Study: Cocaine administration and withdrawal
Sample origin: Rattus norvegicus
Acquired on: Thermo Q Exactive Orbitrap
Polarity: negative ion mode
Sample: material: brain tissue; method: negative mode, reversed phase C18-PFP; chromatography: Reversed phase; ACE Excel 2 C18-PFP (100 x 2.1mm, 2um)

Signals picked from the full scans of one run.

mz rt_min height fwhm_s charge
578.6 5.87 6.8e3 4 -
963.2 5.87 5.9e3 5 -
693.5 5.87 5.7e3 5 -
697.4 5.87 5.7e3 2 -
431.5 5.87 5.5e3 3 -
917.3 5.88 1.4e4 5 -
627.5 5.88 1.0e4 6 -
907.6 5.88 9.9e3 10 -
864.9 5.88 9.2e3 4 -
855.5 5.88 8.8e3 6 -
745.7 5.88 8.2e3 3 -
387.4 5.88 6.5e3 5 -
903.0 5.89 3.7e4 7 -
924.0 5.89 3.6e4 5 -
371.0 5.89 2.9e4 2 1
370.4 5.89 2.7e4 4 -
673.5 5.89 2.6e4 25 -
788.6 5.89 2.5e4 3 -
974.1 5.89 1.6e4 5 -
609.2 5.89 1.4e4 4 -
317.3 5.89 1.3e4 4 -
629.4 5.89 1.2e4 7 -
639.1 5.89 1.2e4 7 -
709.7 5.89 1.0e4 2 -
621.1 5.89 1.0e4 6 -
418.5 5.89 9.2e3 1 -
408.6 5.89 8.3e3 2 -
779.7 5.89 8.3e3 11 -
466.3 5.89 8.2e3 4 -
688.2 5.89 5.8e3 4 -
935.0 5.89 5.7e3 5 -
557.5 5.89 2.1e4 6 -
596.2 5.89 2.0e4 4 1
582.2 5.89 1.4e4 2 -
879.6 5.89 1.1e4 3 -
959.4 5.89 8.6e3 2 -
398.0 5.89 7.8e3 3 -
756.8 5.89 7.2e3 3 -
606.7 5.89 7.0e3 3 -
753.7 5.89 6.5e3 4 -
588.4 5.89 6.2e3 3 -
722.7 5.89 5.9e3 4 -
877.4 5.90 1.6e4 2 -
554.5 5.90 9.4e3 8 -
927.8 5.90 9.3e3 3 -
807.7 5.90 8.4e3 3 -
919.5 5.90 7.5e3 7 1
421.3 5.90 7.2e3 4 -
221.2 5.90 6.1e3 5 -
672.5 5.91 2.1e4 2 -
931.6 5.91 1.7e4 3 -
974.6 5.91 1.3e4 4 -
595.5 5.91 1.2e4 4 -
652.8 5.91 1.1e4 4 -
947.3 5.91 9.9e3 2 -
113.0 5.91 9.3e3 5 -
622.6 5.91 8.4e3 3 -
477.6 5.91 8.1e3 3 -
941.5 5.91 7.4e3 10 -
964.3 5.91 7.2e3 4 -
908.3 5.91 6.9e3 7 1
553.2 5.91 6.5e3 7 -
970.1 5.91 5.9e3 3 -
891.2 5.92 3.2e4 12 -
327.3 5.92 2.4e4 2 -
556.1 5.92 2.4e4 2 -
538.5 5.92 2.2e4 10 -
862.8 5.92 2.1e4 9 -
382.3 5.92 1.7e4 2 -
686.8 5.92 1.3e4 4 -
727.6 5.92 1.1e4 6 -
861.5 5.92 1.0e4 4 -
611.3 5.92 7.2e3 3 -
828.3 5.92 7.0e3 9 -
856.2 5.92 6.5e3 5 -
772.4 5.92 6.4e3 4 -
825.6 5.92 5.8e3 5 -
570.0 5.92 3.1e4 2 -
891.7 5.92 3.1e4 7 -
337.5 5.92 2.9e4 3 1
336.4 5.92 1.8e4 4 -
835.0 5.92 1.8e4 3 1
931.1 5.92 1.6e4 7 1
878.7 5.92 1.3e4 2 -
720.6 5.92 1.1e4 7 -
816.4 5.92 1.1e4 2 -
787.6 5.92 9.7e3 5 -
451.5 5.92 9.1e3 6 -
956.2 5.92 8.9e3 3 -
937.9 5.92 8.6e3 8 -
558.5 5.92 8.6e3 6 -
805.7 5.92 7.6e3 4 -
935.7 5.92 6.8e3 7 -
968.1 5.92 6.2e3 10 -
627.1 5.92 5.5e3 3 -
852.3 5.93 2.3e4 8 -
853.4 5.93 2.0e4 6 1
685.4 5.93 1.5e4 3 -
979.1 5.93 1.4e4 3 -
434.3 5.93 1.0e4 3 -
